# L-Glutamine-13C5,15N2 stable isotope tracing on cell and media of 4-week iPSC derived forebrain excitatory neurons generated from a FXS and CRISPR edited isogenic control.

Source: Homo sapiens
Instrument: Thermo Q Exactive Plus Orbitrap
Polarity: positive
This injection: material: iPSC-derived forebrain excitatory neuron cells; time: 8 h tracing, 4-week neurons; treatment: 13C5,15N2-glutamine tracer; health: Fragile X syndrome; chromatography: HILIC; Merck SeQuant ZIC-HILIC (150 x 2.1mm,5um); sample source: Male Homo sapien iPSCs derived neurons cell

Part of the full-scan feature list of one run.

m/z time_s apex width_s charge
161.096 242 7.8e4 77 -
339.264 242 6.9e4 57 -
208.097 242 6.6e4 23 -
337.112 244 8.7e4 33 -
432.120 244 7.7e4 33 -
379.069 245 7.1e4 17 -
245.113 247 6.8e4 10 -
234.185 247 6.1e4 49 -
214.108 247 5.4e4 7 -
529.178 248 1.3e5 29 -
411.141 248 1.0e5 26 -
144.113 248 6.4e4 20 -
229.119 248 6.2e4 20 -
163.112 248 5.4e4 17 -
130.050 248 5.1e4 22 -
212.165 248 4.8e4 11 -
183.088 250 1.2e5 43 -
159.092 250 1.1e5 37 -
168.102 250 5.7e4 9 -
338.105 250 5.6e4 16 -
226.180 250 5.6e4 10 -
450.169 250 5.1e4 10 -
343.306 250 4.2e4 11 -
213.139 251 5.8e4 10 -
228.087 252 3.5e5 20 -
183.077 252 1.2e5 29 -
454.164 252 9.3e4 34 -
308.170 252 8.3e4 32 -
335.026 252 5.2e4 7 -
305.141 254 1.1e5 7 -
75.058 254 7.9e4 29 -
506.121 254 6.6e4 14 -
436.342 254 6.3e4 54 -
214.144 254 4.0e4 6 -
74.061 255 7.4e5 30 -
410.138 255 4.5e5 33 -
134.027 255 1.7e5 14 -
272.121 255 1.2e5 17 -
216.159 255 8.9e4 24 -
207.124 255 5.5e4 7 -
207.113 255 5.1e4 16 -
273.051 257 6.8e5 20 1
295.033 257 2.7e5 17 -
523.114 257 1.5e5 17 -
76.281 257 7.8e4 20 -
269.100 257 5.5e4 27 -
104.071 258 7.7e5 37 -
305.106 258 1.9e5 10 -
403.130 258 1.4e5 34 -
372.103 258 1.3e5 31 -
264.082 258 1.2e5 24 -
545.096 258 1.2e5 13 -
253.074 258 9.0e4 23 -
291.101 258 8.2e4 20 -
172.170 258 7.2e4 34 -
195.088 258 6.0e4 19 -
296.127 260 1.0e5 11 -
222.098 260 7.4e4 9 -
404.122 260 7.3e4 19 -
112.040 260 6.8e4 40 -
180.138 261 1.3e5 54 -
622.165 261 1.1e5 23 -
490.175 261 7.7e4 20 -
484.140 261 7.4e4 13 -
116.127 261 7.4e4 30 -
114.111 263 2.6e5 114 -
600.184 263 2.5e5 20 -
313.129 263 2.1e5 19 -
264.144 263 1.8e5 27 -
252.090 263 1.7e5 19 -
567.077 263 1.7e5 13 -
212.055 263 1.4e5 14 -
288.098 263 1.3e5 23 -
232.108 263 1.1e5 24 -
132.066 263 1.1e5 20 -
220.139 263 9.7e4 21 -
156.066 263 9.4e4 36 -
501.132 263 9.4e4 14 -
311.007 263 9.4e4 16 -
73.085 263 9.4e4 119 -
292.139 263 8.0e4 16 -
156.150 263 7.8e4 20 -
120.066 263 7.6e4 76 -
583.051 263 7.3e4 13 -
536.165 263 5.0e4 16 -
481.211 264 9.2e5 24 1
402.126 264 7.7e5 27 -
166.050 264 7.1e5 13 1
159.076 264 5.6e5 13 -
203.111 264 2.5e5 16 -
189.066 264 2.3e5 13 -
184.181 264 2.3e5 66 -
148.039 264 2.1e5 11 -
221.092 264 1.6e5 14 -
162.076 264 1.1e5 19 -
550.628 264 8.0e4 89 -
514.144 264 7.9e4 10 -
184.097 265 7.6e5 21 -
462.130 265 2.2e5 27 -
503.193 265 1.5e5 30 -
